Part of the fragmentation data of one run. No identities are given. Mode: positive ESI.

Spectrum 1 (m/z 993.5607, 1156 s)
177.055 : 100, 178.061 : 16, 303.231 : 9, 479.279 : 48, 479.410 : 5, 480.298 : 19,
497.290 : 42, 498.292 : 13, 499.302 : 5, 629.314 : 3, 651.581 : 4, 711.281 : 4

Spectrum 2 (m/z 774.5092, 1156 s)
161.131 : 10, 189.093 : 8, 255.209 : 20, 256.210 : 8, 273.222 : 27, 283.198 : 10,
283.242 : 8, 291.229 : 6, 301.215 : 100, 302.225 : 25, 319.226 : 48, 320.223 : 9,
619.433 : 7, 620.442 : 8

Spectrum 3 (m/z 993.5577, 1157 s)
177.053 : 100, 178.057 : 6, 303.226 : 8, 304.232 : 3, 479.276 : 49, 480.289 : 9,
481.278 : 3, 497.291 : 43, 497.390 : 6, 498.297 : 19, 498.446 : 6, 499.293 : 3,
662.726 : 3, 939.579 : 3

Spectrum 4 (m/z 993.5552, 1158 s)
177.056 : 100, 178.055 : 12, 195.061 : 7, 303.236 : 13, 303.294 : 5, 479.281 : 65,
479.496 : 8, 480.282 : 29, 497.284 : 48, 498.290 : 28, 745.042 : 6

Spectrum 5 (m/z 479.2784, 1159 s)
135.102 : 6, 145.029 : 15, 175.147 : 5, 177.054 : 100, 178.054 : 13, 195.088 : 7,
203.125 : 6, 281.039 : 6

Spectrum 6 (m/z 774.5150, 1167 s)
127.112 : 9, 161.127 : 8, 255.211 : 27, 271.197 : 8, 273.222 : 37, 283.207 : 9,
299.191 : 20, 301.217 : 100, 302.222 : 22, 319.222 : 43, 320.231 : 15, 617.417 : 10,
619.420 : 12, 637.438 : 8

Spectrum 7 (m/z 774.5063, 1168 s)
127.110 : 10, 161.130 : 8, 255.207 : 12, 273.221 : 13, 283.212 : 12, 299.202 : 6,
300.245 : 5, 301.215 : 100, 302.218 : 20, 319.227 : 42, 320.230 : 10, 619.435 : 11,
620.438 : 5, 636.421 : 5

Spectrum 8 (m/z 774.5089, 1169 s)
127.112 : 12, 159.117 : 6, 161.131 : 15, 245.147 : 7, 255.213 : 10, 273.224 : 20,
283.203 : 12, 291.232 : 9, 301.215 : 100, 302.219 : 22, 319.227 : 42, 320.234 : 11,
619.446 : 10, 620.438 : 6

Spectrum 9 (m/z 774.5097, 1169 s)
159.116 : 4, 161.130 : 9, 189.096 : 5, 245.155 : 8, 255.207 : 17, 256.216 : 4,
273.223 : 18, 283.213 : 11, 291.234 : 6, 301.217 : 100, 302.223 : 27, 319.226 : 54,
320.224 : 9, 619.427 : 7

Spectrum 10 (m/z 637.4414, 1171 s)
95.084 : 9, 145.101 : 11, 157.099 : 13, 227.195 : 8, 255.216 : 29, 256.212 : 9,
273.220 : 22, 299.209 : 10, 301.220 : 100, 302.218 : 25, 303.217 : 9, 319.227 : 17,
347.227 : 8, 637.447 : 10

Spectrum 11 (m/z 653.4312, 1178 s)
255.213 : 33, 271.211 : 15, 273.220 : 18, 283.200 : 16, 289.210 : 13, 299.204 : 25,
300.200 : 12, 301.215 : 52, 317.209 : 100, 318.211 : 15, 319.231 : 18, 335.219 : 37,
635.424 : 55, 636.436 : 24

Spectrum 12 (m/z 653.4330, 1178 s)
127.111 : 14, 255.213 : 19, 271.209 : 17, 273.222 : 21, 283.211 : 14, 299.196 : 39,
301.216 : 46, 302.219 : 11, 317.212 : 100, 319.226 : 14, 335.217 : 22, 635.423 : 75,
636.425 : 37, 637.445 : 12

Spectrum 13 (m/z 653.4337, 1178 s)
127.110 : 14, 243.209 : 11, 255.208 : 15, 271.212 : 12, 283.205 : 19, 299.198 : 32,
300.195 : 10, 301.216 : 48, 317.208 : 100, 318.216 : 36, 319.223 : 24, 335.230 : 14,
635.428 : 73, 636.432 : 34

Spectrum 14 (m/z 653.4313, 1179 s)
127.110 : 14, 255.207 : 14, 273.221 : 14, 299.199 : 20, 300.207 : 8, 301.214 : 46,
302.222 : 12, 317.210 : 100, 318.210 : 17, 319.229 : 16, 335.222 : 22, 635.430 : 100,
636.435 : 33, 637.445 : 8

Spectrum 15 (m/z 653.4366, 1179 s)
127.115 : 10, 255.213 : 12, 271.200 : 16, 273.215 : 14, 299.202 : 16, 301.217 : 45,
302.218 : 14, 317.211 : 100, 318.214 : 24, 319.224 : 14, 335.216 : 12, 635.431 : 81,
636.441 : 38, 637.445 : 8

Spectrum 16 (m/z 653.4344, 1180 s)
127.110 : 14, 245.152 : 9, 255.206 : 13, 271.202 : 9, 273.223 : 12, 283.204 : 10,
299.198 : 18, 301.216 : 45, 317.211 : 100, 318.220 : 23, 335.223 : 17, 635.430 : 93,
636.430 : 53, 637.435 : 13

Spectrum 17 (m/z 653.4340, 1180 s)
191.108 : 9, 245.156 : 12, 255.208 : 11, 271.206 : 13, 283.206 : 12, 299.197 : 12,
301.216 : 46, 302.215 : 12, 317.210 : 100, 318.215 : 21, 319.220 : 12, 635.430 : 88,
636.431 : 34, 637.439 : 13

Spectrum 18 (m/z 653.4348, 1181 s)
127.113 : 11, 243.214 : 10, 255.205 : 19, 273.221 : 11, 283.199 : 14, 299.201 : 19,
301.218 : 35, 302.221 : 9, 317.209 : 100, 318.218 : 23, 335.223 : 13, 336.222 : 9,
635.427 : 87, 636.434 : 43

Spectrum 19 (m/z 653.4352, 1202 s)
255.212 : 12, 271.212 : 13, 273.222 : 14, 283.205 : 20, 299.197 : 12, 301.213 : 66,
302.223 : 19, 317.211 : 100, 318.212 : 23, 319.226 : 13, 335.217 : 12, 635.428 : 75,
636.439 : 28, 637.447 : 12

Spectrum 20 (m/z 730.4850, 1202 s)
283.209 : 16, 301.213 : 86, 302.216 : 20, 317.212 : 100, 318.215 : 24, 319.224 : 29,
335.227 : 12, 595.379 : 12, 617.413 : 24, 618.418 : 11, 635.436 : 64, 636.436 : 47,
637.435 : 11, 653.431 : 13

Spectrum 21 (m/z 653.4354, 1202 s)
243.206 : 9, 255.214 : 15, 271.202 : 11, 283.205 : 14, 299.199 : 12, 301.214 : 62,
302.215 : 14, 317.211 : 100, 318.217 : 21, 319.225 : 11, 335.219 : 13, 617.408 : 12,
635.430 : 86, 636.430 : 46

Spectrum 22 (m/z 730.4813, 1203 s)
255.207 : 13, 283.203 : 13, 301.215 : 85, 302.218 : 23, 317.209 : 96, 318.214 : 22,
319.226 : 16, 335.225 : 10, 617.419 : 24, 618.425 : 16, 635.428 : 100, 636.430 : 43,
637.442 : 15, 654.436 : 13

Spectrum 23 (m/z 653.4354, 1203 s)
161.134 : 8, 245.154 : 7, 255.209 : 13, 271.205 : 9, 283.206 : 13, 299.200 : 9,
301.215 : 42, 302.222 : 11, 317.211 : 100, 318.215 : 18, 335.220 : 13, 617.414 : 8,
635.428 : 59, 636.432 : 34

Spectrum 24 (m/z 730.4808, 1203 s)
255.215 : 11, 283.206 : 13, 301.219 : 60, 302.221 : 14, 317.212 : 84, 318.213 : 17,
319.222 : 10, 335.228 : 15, 617.416 : 19, 618.420 : 14, 635.427 : 100, 636.433 : 41,
653.435 : 18, 654.439 : 10

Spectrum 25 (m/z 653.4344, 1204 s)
245.155 : 9, 255.211 : 12, 271.206 : 9, 283.206 : 12, 299.198 : 8, 301.216 : 46,
302.221 : 7, 317.211 : 100, 318.214 : 23, 335.222 : 13, 617.420 : 9, 635.427 : 66,
636.431 : 32, 637.436 : 7

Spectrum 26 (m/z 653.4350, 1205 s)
161.134 : 8, 245.153 : 9, 255.211 : 15, 271.206 : 7, 283.206 : 13, 299.201 : 7,
301.217 : 44, 302.219 : 11, 317.210 : 100, 318.214 : 21, 335.221 : 14, 617.420 : 11,
635.429 : 67, 636.431 : 34

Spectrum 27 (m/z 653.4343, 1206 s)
161.133 : 8, 245.151 : 7, 255.210 : 17, 271.203 : 7, 283.206 : 14, 299.204 : 6,
301.215 : 41, 302.217 : 11, 317.210 : 100, 318.213 : 21, 335.220 : 12, 617.419 : 11,
635.429 : 60, 636.431 : 27

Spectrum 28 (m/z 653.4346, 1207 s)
161.131 : 10, 245.152 : 9, 255.210 : 19, 271.207 : 9, 283.204 : 16, 299.198 : 9,
301.213 : 59, 302.218 : 12, 317.211 : 100, 318.215 : 24, 335.224 : 14, 617.418 : 12,
635.430 : 66, 636.431 : 33

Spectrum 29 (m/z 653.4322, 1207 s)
161.130 : 8, 191.105 : 7, 245.153 : 8, 255.211 : 14, 283.205 : 14, 299.199 : 11,
301.216 : 48, 302.219 : 13, 317.210 : 100, 318.214 : 22, 335.219 : 11, 617.417 : 9,
635.425 : 66, 636.433 : 29

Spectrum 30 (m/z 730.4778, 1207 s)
161.131 : 16, 255.214 : 14, 301.214 : 56, 302.217 : 14, 317.210 : 100, 318.215 : 24,
319.230 : 9, 335.222 : 16, 617.414 : 27, 618.418 : 13, 635.428 : 94, 636.435 : 49,
653.435 : 13, 654.455 : 8

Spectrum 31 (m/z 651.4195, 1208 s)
245.154 : 11, 255.212 : 14, 283.204 : 14, 297.183 : 10, 301.217 : 61, 315.194 : 21,
317.212 : 100, 318.217 : 15, 335.223 : 12, 617.420 : 13, 633.409 : 21, 634.411 : 10,
635.431 : 71, 636.435 : 17

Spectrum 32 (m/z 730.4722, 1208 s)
283.204 : 12, 301.218 : 55, 302.219 : 9, 317.210 : 95, 318.216 : 20, 319.222 : 11,
335.224 : 13, 617.418 : 27, 618.417 : 16, 633.401 : 7, 635.428 : 100, 636.434 : 36,
637.434 : 9, 653.434 : 14

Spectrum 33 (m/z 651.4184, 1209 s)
245.150 : 15, 255.210 : 21, 283.205 : 18, 297.184 : 19, 301.216 : 68, 315.194 : 27,
317.209 : 100, 318.217 : 13, 615.399 : 16, 617.417 : 14, 633.412 : 35, 634.417 : 16,
635.432 : 77, 636.436 : 19

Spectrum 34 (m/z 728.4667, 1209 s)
255.209 : 9, 283.212 : 10, 297.196 : 11, 301.217 : 58, 315.197 : 22, 317.210 : 81,
335.213 : 12, 615.380 : 10, 617.415 : 24, 633.422 : 35, 634.413 : 17, 635.428 : 100,
636.428 : 23, 653.438 : 14

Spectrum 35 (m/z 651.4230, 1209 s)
255.209 : 20, 273.220 : 13, 283.209 : 25, 297.185 : 28, 301.216 : 73, 315.192 : 29,
317.211 : 100, 335.220 : 14, 615.401 : 15, 617.419 : 20, 633.407 : 33, 634.417 : 20,
635.433 : 80, 636.431 : 24

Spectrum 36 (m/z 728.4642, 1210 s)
161.130 : 15, 299.199 : 13, 301.213 : 86, 315.197 : 19, 317.213 : 88, 318.208 : 17,
335.217 : 16, 617.411 : 35, 633.417 : 39, 634.400 : 21, 635.429 : 100, 636.432 : 27,
651.458 : 15, 653.434 : 18

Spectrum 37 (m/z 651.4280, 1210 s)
245.152 : 22, 255.211 : 23, 283.203 : 18, 297.183 : 24, 301.215 : 83, 315.193 : 38,
317.212 : 100, 335.221 : 20, 615.398 : 14, 617.416 : 20, 633.414 : 50, 634.407 : 24,
635.428 : 91, 636.433 : 24

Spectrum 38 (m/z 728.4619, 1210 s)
283.201 : 19, 301.215 : 70, 315.189 : 21, 316.189 : 15, 317.212 : 82, 319.227 : 14,
335.219 : 15, 615.393 : 17, 617.417 : 30, 633.418 : 53, 634.403 : 33, 635.424 : 100,
636.439 : 21, 653.436 : 28

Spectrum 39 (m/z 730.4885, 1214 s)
245.157 : 11, 255.207 : 19, 283.201 : 15, 301.216 : 47, 302.220 : 10, 317.212 : 81,
318.213 : 17, 319.217 : 10, 617.433 : 19, 618.426 : 14, 635.429 : 100, 636.433 : 46,
637.434 : 12, 653.432 : 22

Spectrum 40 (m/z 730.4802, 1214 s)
245.153 : 10, 255.213 : 10, 283.205 : 10, 301.214 : 33, 302.218 : 9, 317.210 : 66,
318.214 : 14, 335.221 : 15, 617.418 : 15, 618.420 : 8, 635.429 : 100, 636.433 : 47,
653.442 : 18, 654.450 : 8

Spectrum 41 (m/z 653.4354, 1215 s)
243.213 : 8, 245.156 : 12, 255.211 : 16, 271.212 : 7, 283.205 : 14, 299.203 : 13,
301.215 : 47, 302.219 : 13, 317.210 : 100, 318.214 : 18, 335.223 : 14, 617.421 : 14,
635.428 : 70, 636.432 : 42

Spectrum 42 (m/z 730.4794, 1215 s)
283.205 : 7, 301.216 : 35, 302.217 : 7, 317.210 : 78, 318.216 : 14, 335.226 : 9,
617.424 : 18, 618.423 : 10, 635.430 : 100, 636.434 : 40, 637.436 : 9, 653.435 : 22,
653.504 : 6, 654.441 : 9

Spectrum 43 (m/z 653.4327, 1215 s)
255.211 : 17, 271.208 : 10, 273.220 : 10, 283.204 : 15, 299.200 : 9, 301.215 : 48,
302.222 : 10, 317.211 : 100, 318.216 : 22, 335.219 : 17, 617.417 : 11, 635.427 : 89,
636.432 : 39, 637.435 : 8

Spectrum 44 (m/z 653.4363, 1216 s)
161.131 : 8, 245.154 : 9, 255.214 : 11, 271.208 : 9, 283.208 : 13, 299.197 : 9,
301.217 : 47, 302.220 : 11, 317.212 : 100, 318.214 : 26, 335.224 : 14, 617.417 : 16,
635.428 : 78, 636.430 : 39

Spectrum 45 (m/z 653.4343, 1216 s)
245.153 : 14, 255.213 : 17, 271.207 : 12, 283.205 : 14, 299.201 : 10, 301.215 : 58,
302.218 : 12, 317.210 : 100, 318.212 : 23, 335.224 : 14, 617.413 : 12, 635.428 : 88,
636.433 : 36, 637.432 : 10

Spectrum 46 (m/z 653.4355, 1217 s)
245.152 : 10, 255.213 : 14, 271.206 : 10, 283.207 : 14, 299.201 : 7, 301.218 : 46,
302.222 : 10, 317.211 : 100, 318.214 : 21, 335.219 : 12, 617.415 : 10, 635.429 : 71,
636.436 : 41, 637.432 : 8

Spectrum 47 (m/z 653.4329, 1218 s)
161.133 : 7, 245.153 : 15, 255.211 : 13, 271.202 : 10, 283.208 : 13, 299.200 : 8,
301.215 : 48, 302.220 : 10, 317.211 : 100, 318.215 : 21, 335.223 : 12, 617.416 : 12,
635.428 : 79, 636.434 : 33

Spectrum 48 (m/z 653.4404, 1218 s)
245.153 : 9, 255.212 : 11, 271.206 : 7, 273.220 : 7, 283.205 : 11, 299.201 : 9,
301.214 : 52, 302.218 : 12, 317.212 : 100, 318.213 : 24, 335.221 : 15, 617.415 : 14,
635.430 : 95, 636.427 : 36

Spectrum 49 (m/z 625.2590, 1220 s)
347.151 : 5, 357.160 : 6, 420.319 : 6, 538.234 : 5, 538.282 : 9, 539.257 : 5,
565.238 : 5, 566.251 : 5, 581.386 : 6, 605.431 : 9, 607.269 : 6, 608.256 : 14,
609.280 : 6, 625.256 : 100

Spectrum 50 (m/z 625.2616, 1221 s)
185.130 : 5, 287.203 : 12, 288.213 : 4, 437.293 : 6, 439.286 : 4, 538.258 : 5,
538.362 : 5, 565.207 : 7, 566.210 : 5, 607.258 : 4, 608.255 : 6, 609.323 : 5,
625.259 : 100

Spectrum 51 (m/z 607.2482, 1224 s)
264.199 : 4, 415.096 : 3, 547.215 : 7, 548.221 : 6, 607.254 : 100

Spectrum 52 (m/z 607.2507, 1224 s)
149.058 : 4, 269.223 : 5, 345.336 : 3, 547.235 : 6, 607.253 : 100

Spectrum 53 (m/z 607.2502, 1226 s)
113.109 : 3, 133.107 : 2, 547.227 : 6, 602.030 : 2, 607.252 : 100

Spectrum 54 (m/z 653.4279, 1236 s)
161.130 : 16, 255.211 : 16, 271.201 : 14, 283.203 : 22, 299.200 : 20, 301.215 : 65,
302.217 : 22, 317.208 : 81, 318.213 : 32, 633.404 : 17, 634.419 : 18, 635.424 : 100,
636.432 : 40, 637.444 : 15

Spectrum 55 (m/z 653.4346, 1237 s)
161.132 : 12, 245.148 : 12, 255.209 : 13, 283.197 : 16, 299.204 : 16, 301.219 : 40,
302.217 : 14, 317.212 : 100, 318.212 : 14, 617.410 : 17, 633.421 : 13, 635.435 : 64,
636.439 : 40, 636.509 : 14

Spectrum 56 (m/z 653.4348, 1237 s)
161.133 : 14, 255.212 : 23, 273.225 : 17, 283.212 : 19, 301.217 : 62, 302.220 : 17,
315.189 : 11, 317.208 : 100, 318.217 : 19, 335.220 : 18, 617.420 : 27, 635.430 : 85,
636.435 : 48, 637.447 : 13

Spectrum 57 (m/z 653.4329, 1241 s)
161.132 : 11, 245.152 : 12, 255.207 : 19, 271.205 : 9, 283.206 : 18, 299.194 : 17,
301.217 : 52, 302.214 : 12, 317.211 : 100, 318.213 : 21, 335.220 : 16, 617.416 : 11,
635.430 : 77, 636.439 : 29

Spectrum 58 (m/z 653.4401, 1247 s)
109.102 : 10, 127.110 : 30, 255.208 : 27, 273.220 : 49, 274.227 : 9, 283.204 : 15,
291.228 : 13, 301.215 : 100, 302.219 : 27, 317.209 : 48, 318.213 : 11, 319.228 : 43,
635.419 : 12, 637.308 : 11

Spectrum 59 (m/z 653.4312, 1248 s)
127.113 : 29, 193.127 : 10, 255.213 : 20, 256.217 : 7, 273.218 : 46, 274.224 : 11,
291.233 : 14, 301.215 : 100, 302.217 : 21, 317.209 : 33, 318.224 : 8, 319.224 : 30,
635.422 : 8, 637.306 : 15

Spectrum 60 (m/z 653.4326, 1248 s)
127.111 : 28, 199.145 : 8, 255.210 : 22, 273.219 : 39, 283.199 : 10, 291.232 : 8,
301.214 : 100, 302.218 : 18, 317.209 : 30, 318.214 : 10, 319.223 : 21, 635.429 : 9,
637.299 : 28, 638.311 : 9

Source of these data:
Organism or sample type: Eremophila obliquisepala
Acquired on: micrOTOF-Q II
Study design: Leaf extracts of 291 species and subspecies of the plant tribe Myoporeae, mainly Eremophila, were profiled by untargeted LC-MS/MS to build a molecular network of chemical diversity. Samples are grouped by phylogenetic clade, leaf traits, pollination, distribution and traditional use. Pooled QC samples are included.
Preparation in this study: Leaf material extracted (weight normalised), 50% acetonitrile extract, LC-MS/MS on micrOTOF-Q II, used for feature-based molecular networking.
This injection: phylogenetic clade: h12; setting: eremean; material: leaf extract
Title: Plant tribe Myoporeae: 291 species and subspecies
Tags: Eremophila, Scrophulariaceae, Myoporeae, diterpenoid, serrulatane, viscidane
Accession: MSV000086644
